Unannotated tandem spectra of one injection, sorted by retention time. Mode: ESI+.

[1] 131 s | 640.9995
mz: [602.029,501.961,377.157,505.427,286.966,542.042,436.994,586.739,415.017,393.967,519.996,414.989,522.006,401.666,413.314,216.772,228.977,288.919,432.038,311.165,450.970,316.853,420.861,573.787,144.994,187.978,419.121,146.102]
int: [1.000,0.741,0.595,0.569,0.561,0.543,0.535,0.526,0.517,0.500,0.500,0.491,0.491,0.483,0.483,0.474,0.466,0.457,0.448,0.431,0.431,0.422,0.422,0.414,0.405,0.405,0.405,0.396]

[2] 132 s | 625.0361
mz: [622.029,623.030,540.005,477.988,558.015,475.991,541.006,393.969,413.975]
int: [1.000,0.301,0.124,0.054,0.040,0.038,0.036,0.031,0.030]

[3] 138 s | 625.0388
mz: [622.028,623.031,540.005,558.015,477.989,393.968,541.007]
int: [1.000,0.313,0.137,0.059,0.046,0.040,0.035]

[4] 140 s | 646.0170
mz: [644.008,82.946,486.902,235.062,350.946,644.104,125.098,314.879,509.044,300.145,347.925,181.159,426.942,359.247,329.178,372.262,295.911,412.971,321.851,390.070,576.185,402.491,422.138,350.361,471.210,367.076,377.805,382.934]
int: [1.000,0.156,0.131,0.129,0.125,0.125,0.122,0.120,0.110,0.108,0.108,0.106,0.106,0.102,0.100,0.100,0.098,0.096,0.095,0.095,0.095,0.093,0.093,0.091,0.091,0.089,0.089,0.087]

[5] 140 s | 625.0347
mz: [622.029,623.031,540.005,477.988,558.016,393.969,541.008,475.994,331.954]
int: [1.000,0.335,0.141,0.051,0.047,0.045,0.040,0.034,0.030]

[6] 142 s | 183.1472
mz: [97.969,95.972,116.973,118.943,113.964,84.958,159.968,98.912,168.068,106.033,153.067,80.046,127.008,136.095,109.068,100.930,115.977,135.085,105.030,142.013,134.944,141.958,176.983,136.953,129.939,117.927,126.967,128.942]
int: [1.000,0.225,0.167,0.159,0.152,0.151,0.121,0.109,0.095,0.092,0.088,0.087,0.086,0.086,0.085,0.081,0.079,0.078,0.074,0.074,0.073,0.072,0.070,0.069,0.065,0.062,0.062,0.062]

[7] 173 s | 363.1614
mz: [363.161,305.160,253.856,359.240,335.161,267.153,158.988,166.977,218.079,159.026,149.026,325.252,341.231,300.098,101.947,241.080,112.084,171.037,205.059,125.069,212.124,272.869,340.237,134.958,174.060,193.994,215.142,293.180]
int: [1.000,0.195,0.131,0.123,0.121,0.118,0.111,0.111,0.110,0.108,0.106,0.106,0.106,0.105,0.103,0.103,0.102,0.102,0.100,0.098,0.098,0.098,0.098,0.097,0.097,0.097,0.097,0.097]

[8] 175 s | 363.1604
mz: [363.160,347.160,305.156,341.230,81.072,281.128,318.352,297.853,319.136,168.945,301.166,220.024,360.351,172.099,99.962,200.048,254.106,240.078,249.950,282.164,282.044,199.113,300.104,301.052,157.990,158.090,173.075,214.954]
int: [1.000,0.266,0.239,0.180,0.154,0.126,0.126,0.124,0.120,0.118,0.118,0.117,0.117,0.115,0.113,0.113,0.113,0.111,0.108,0.108,0.106,0.104,0.102,0.102,0.101,0.101,0.101,0.101]

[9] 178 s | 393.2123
mz: [393.208,149.023,311.165,329.181,355.953,309.149,347.183,85.088,348.192,327.164,307.134,160.993,309.883,300.910,352.937,83.973,259.999,202.030,122.062,172.100,227.056,87.041,98.984,155.975,199.032,169.159,135.039,202.163]
int: [1.000,0.202,0.109,0.072,0.061,0.058,0.055,0.051,0.051,0.045,0.044,0.043,0.042,0.042,0.042,0.041,0.041,0.040,0.039,0.039,0.039,0.038,0.038,0.038,0.038,0.037,0.036,0.036]

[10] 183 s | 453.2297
mz: [435.220,453.228,436.216,172.098,87.047,434.246,365.146,127.944,225.116,294.364,315.864,422.245,142.950,230.007,226.101,285.990,354.706,117.071,145.016,264.997,138.981,386.256,236.100,263.133,305.740,339.025,130.089,161.063]
int: [1.000,0.998,0.250,0.225,0.223,0.214,0.205,0.185,0.173,0.162,0.162,0.158,0.149,0.149,0.146,0.146,0.144,0.140,0.140,0.137,0.135,0.135,0.133,0.133,0.133,0.133,0.131,0.131]

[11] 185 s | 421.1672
mz: [421.168,363.163,305.157,364.164,87.044,355.185,319.137,365.166,202.104,331.209,243.106,306.170,357.229,226.009,141.081,207.050,284.691,295.196,296.200,324.804,313.209,84.079,141.996,142.080,331.251,220.130,265.000,124.986]
int: [1.000,0.706,0.122,0.089,0.065,0.058,0.049,0.049,0.042,0.040,0.038,0.036,0.036,0.036,0.035,0.035,0.035,0.035,0.035,0.035,0.034,0.033,0.033,0.033,0.033,0.032,0.032,0.032]

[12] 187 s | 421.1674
mz: [421.167,363.161,363.216,364.169,375.222,142.084,149.024,365.166,339.201,357.209,305.159,158.080,331.142,257.173,202.108,331.211,179.007,225.964,236.115,261.083,303.035,160.098,181.036,238.065,121.025,186.108,186.933,232.970]
int: [1.000,0.458,0.074,0.071,0.062,0.058,0.049,0.045,0.043,0.043,0.043,0.042,0.039,0.038,0.036,0.035,0.033,0.032,0.032,0.032,0.032,0.031,0.031,0.031,0.031,0.030,0.030,0.030]

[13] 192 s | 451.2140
mz: [451.214,393.210,394.211,110.077,231.062,341.239,154.942,344.703,216.009,269.015,434.869,201.087,359.242,394.273,407.207,188.019,219.117,83.011,169.103,274.903,287.006,318.863,339.365,129.102,250.941,255.321,130.089,415.824]
int: [1.000,0.275,0.054,0.018,0.016,0.016,0.015,0.015,0.015,0.015,0.014,0.014,0.014,0.014,0.014,0.014,0.013,0.013,0.013,0.013,0.013,0.013,0.012,0.012,0.012,0.012,0.012,0.012]

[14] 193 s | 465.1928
mz: [465.193,407.186,408.192,349.182,103.036,409.192,172.094,331.219,345.153,411.861,407.237,363.161,363.240,415.495,206.093,350.182,422.171,355.938,279.157,348.953,84.079,323.723,48.950,153.060,282.909,192.904,437.189,132.083]
int: [1.000,0.460,0.102,0.068,0.042,0.036,0.033,0.032,0.029,0.024,0.024,0.023,0.023,0.023,0.023,0.023,0.023,0.022,0.022,0.022,0.021,0.021,0.021,0.021,0.021,0.020,0.020,0.020]

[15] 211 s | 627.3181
mz: [627.319,624.033,569.312,570.324,541.999,625.030,458.000,625.291,619.958,622.031,418.967,478.000,462.731,560.027,482.325,308.943,256.982,187.118,385.237,172.094,538.009,226.134,290.926,496.454,479.995,546.773,568.450,575.975]
int: [1.000,0.127,0.068,0.023,0.020,0.014,0.013,0.013,0.013,0.013,0.012,0.012,0.012,0.012,0.011,0.010,0.010,0.010,0.010,0.010,0.010,0.010,0.010,0.010,0.010,0.010,0.010,0.009]

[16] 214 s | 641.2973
mz: [641.295,602.021,583.289,603.031,360.434,467.914,540.005,84.083,582.015,511.784,583.182,584.285,285.026,353.056,404.032,172.992,429.101,253.122,442.295,446.755,130.109,156.060,573.149,575.727,389.258,430.148,518.923,172.095]
int: [1.000,0.184,0.122,0.108,0.069,0.065,0.065,0.064,0.064,0.062,0.062,0.061,0.060,0.060,0.060,0.058,0.058,0.057,0.057,0.057,0.056,0.056,0.056,0.056,0.055,0.055,0.055,0.053]

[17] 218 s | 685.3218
mz: [685.323,172.095,579.980,488.000,598.868,404.923,421.873,540.012,627.318,229.085,433.031,334.956,396.444,544.855,337.062,507.270,644.174,207.119,622.029,389.093,540.243,254.106,657.736,186.112,333.662,492.868,165.051,302.806]
int: [1.000,0.111,0.102,0.101,0.092,0.091,0.085,0.085,0.084,0.083,0.080,0.079,0.079,0.079,0.078,0.075,0.074,0.073,0.073,0.072,0.072,0.069,0.069,0.068,0.068,0.068,0.067,0.067]

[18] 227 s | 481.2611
mz: [481.259,172.097,331.219,113.086,295.880,184.862,276.854,344.983,199.010,168.127,123.045,303.194,416.274,130.083,449.166,198.900,187.004,189.116,199.144,305.132,158.984,165.081,305.170,335.141,336.854,458.120,112.991,266.932]
int: [1.000,0.175,0.172,0.121,0.101,0.100,0.097,0.096,0.094,0.090,0.089,0.089,0.089,0.088,0.088,0.086,0.085,0.085,0.085,0.085,0.083,0.083,0.083,0.083,0.083,0.083,0.082,0.082]

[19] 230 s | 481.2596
mz: [481.259,373.049,130.091,282.776,413.234,267.092,341.129,156.077,100.073,313.204,386.830,273.093,263.133,440.930,311.014,245.067,275.905,395.179,419.325,87.041,169.095,141.100,300.073,368.922,321.210,321.994,347.091,463.775]
int: [1.000,0.141,0.108,0.104,0.103,0.101,0.101,0.100,0.099,0.099,0.097,0.096,0.095,0.093,0.089,0.088,0.088,0.088,0.088,0.086,0.086,0.085,0.085,0.085,0.084,0.084,0.084,0.084]

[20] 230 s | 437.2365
mz: [437.234,112.090,175.127,225.868,95.084,107.084,206.162,173.127,197.125,140.999,315.910,314.209,334.860,373.936,396.268,134.972,201.062,317.193,186.110,372.193,185.073,226.110,251.925,277.963,144.992,182.073,246.059,396.104]
int: [1.000,0.195,0.131,0.124,0.113,0.109,0.106,0.102,0.097,0.094,0.094,0.093,0.092,0.092,0.092,0.090,0.090,0.090,0.089,0.089,0.087,0.087,0.087,0.087,0.086,0.086,0.086,0.086]

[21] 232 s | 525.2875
mz: [525.289,260.117,211.146,221.143,483.164,385.288,394.330,192.100,256.969,460.792,380.965,398.231,262.119,331.219,503.229,159.089,161.099,222.025,435.048,446.805,523.234,168.114,279.137,400.086,59.011,431.010,455.936,316.171]
int: [1.000,0.093,0.090,0.090,0.086,0.085,0.085,0.084,0.084,0.083,0.081,0.081,0.080,0.079,0.079,0.078,0.078,0.078,0.078,0.078,0.078,0.076,0.076,0.076,0.074,0.074,0.074,0.073]

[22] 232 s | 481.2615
mz: [481.260,112.097,130.084,341.287,219.055,358.979,357.433,338.662,269.103,363.175,82.061,140.989,172.100,218.979,255.134,300.094,177.124,220.865,231.880,260.044,367.008,453.219,158.080,167.028,167.100,219.152,277.142,301.973]
int: [1.000,0.149,0.125,0.125,0.117,0.117,0.116,0.112,0.111,0.109,0.107,0.107,0.107,0.101,0.101,0.101,0.099,0.099,0.099,0.099,0.099,0.099,0.096,0.096,0.096,0.096,0.096,0.096]

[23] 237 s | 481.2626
mz: [481.259,342.268,387.347,306.105,172.093,377.277,278.862,323.952,186.081,290.929,205.107,263.133,395.028,450.760,129.102,151.084,161.091,249.102,257.052,302.208,321.011,347.180,455.189,260.101,175.071,279.011,295.207,116.985]
int: [1.000,0.093,0.093,0.088,0.084,0.081,0.074,0.074,0.073,0.072,0.069,0.069,0.069,0.068,0.067,0.067,0.065,0.065,0.064,0.064,0.064,0.064,0.064,0.063,0.062,0.062,0.062,0.061]

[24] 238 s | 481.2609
mz: [481.261,105.037,169.097,420.184,254.120,87.041,138.130,190.991,200.997,318.157,243.056,322.164,337.157,388.176,206.093,431.204,331.208,368.445,381.959,69.955,318.877,390.388,390.802,286.919,428.163,238.040,136.071,174.052]
int: [1.000,0.121,0.115,0.113,0.112,0.109,0.108,0.104,0.102,0.102,0.101,0.099,0.096,0.096,0.095,0.094,0.092,0.092,0.092,0.091,0.091,0.091,0.091,0.089,0.089,0.088,0.087,0.087]

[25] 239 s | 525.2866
mz: [525.287,178.075,321.969,317.200,90.977,346.036,379.740,309.005,158.081,389.254,491.034,241.083,444.506,470.218,144.081,226.155,366.985,396.992,172.099,180.852,380.015,501.186,514.206,120.089,258.134,300.997,218.036,309.666]
int: [1.000,0.087,0.087,0.081,0.080,0.080,0.079,0.077,0.076,0.075,0.075,0.072,0.072,0.071,0.070,0.070,0.069,0.069,0.068,0.067,0.067,0.066,0.066,0.065,0.065,0.065,0.063,0.063]

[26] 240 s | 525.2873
mz: [525.287,286.848,493.049,276.946,413.880,291.170,510.346,294.934,389.027,343.070,130.109,402.256,426.040,323.101,387.229,354.998,374.963,437.726,500.315,110.069,119.052,171.114,204.078,229.139,274.112,292.977,129.101,332.856]
int: [1.000,0.112,0.109,0.108,0.108,0.106,0.106,0.105,0.105,0.097,0.096,0.096,0.096,0.094,0.094,0.091,0.091,0.091,0.091,0.090,0.090,0.090,0.090,0.090,0.090,0.090,0.088,0.088]

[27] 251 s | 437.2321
mz: [437.236,331.220,123.045,295.197,143.003,99.988,415.252,337.807,312.000,375.091,120.080,84.083,144.103,239.103,274.119,332.211,260.191,134.057,156.992,221.117,262.122,331.075,416.858,173.128,301.960,355.226,277.890,156.078]
int: [1.000,0.146,0.134,0.117,0.115,0.106,0.097,0.094,0.093,0.093,0.092,0.089,0.089,0.089,0.088,0.087,0.085,0.084,0.084,0.084,0.084,0.084,0.084,0.083,0.083,0.083,0.080,0.079]

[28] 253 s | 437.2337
mz: [437.234,240.081,102.051,207.113,130.082,158.098,327.061,100.077,120.084,318.111,339.216,136.071,142.079,171.012,84.085,297.980,343.265,367.206,109.072,125.073,163.146,335.156,336.172,110.069,240.966,252.904,307.247,435.217]
int: [1.000,0.196,0.130,0.127,0.110,0.110,0.110,0.106,0.106,0.106,0.106,0.101,0.098,0.098,0.097,0.097,0.097,0.097,0.095,0.095,0.095,0.095,0.095,0.094,0.094,0.094,0.092,0.092]

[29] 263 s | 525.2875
mz: [525.287,129.101,365.000,294.180,171.034,240.929,130.069,225.098,250.070,338.026,345.925,112.111,120.087,228.980,263.056,254.097,362.857,274.939,462.235,373.898,482.282,107.059,164.936,190.999,221.131,282.094,424.756,240.096]
int: [1.000,0.119,0.102,0.101,0.087,0.084,0.083,0.083,0.083,0.082,0.082,0.080,0.080,0.080,0.080,0.079,0.078,0.075,0.075,0.073,0.073,0.072,0.072,0.072,0.072,0.072,0.072,0.071]

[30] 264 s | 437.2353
mz: [437.234,96.081,347.832,149.017,237.161,172.095,229.079,213.048,128.144,319.065,341.230,140.999,244.897,309.131,198.948,291.890,404.200,406.990,183.123,213.083,279.160,205.035,231.988,330.041,408.708,129.048,240.077,245.125]
int: [1.000,0.160,0.160,0.122,0.120,0.114,0.114,0.112,0.109,0.109,0.107,0.106,0.104,0.103,0.101,0.101,0.101,0.101,0.100,0.100,0.100,0.098,0.098,0.098,0.098,0.096,0.096,0.096]

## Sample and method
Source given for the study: environmental samples
Instrument: maXis
Preparation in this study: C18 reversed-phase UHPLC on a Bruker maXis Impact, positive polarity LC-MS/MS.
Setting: cave
Material: bacterial isolate
Title: Cave Bacteria Metabolic Profiling
Tags: Cave Bacteria
Accession: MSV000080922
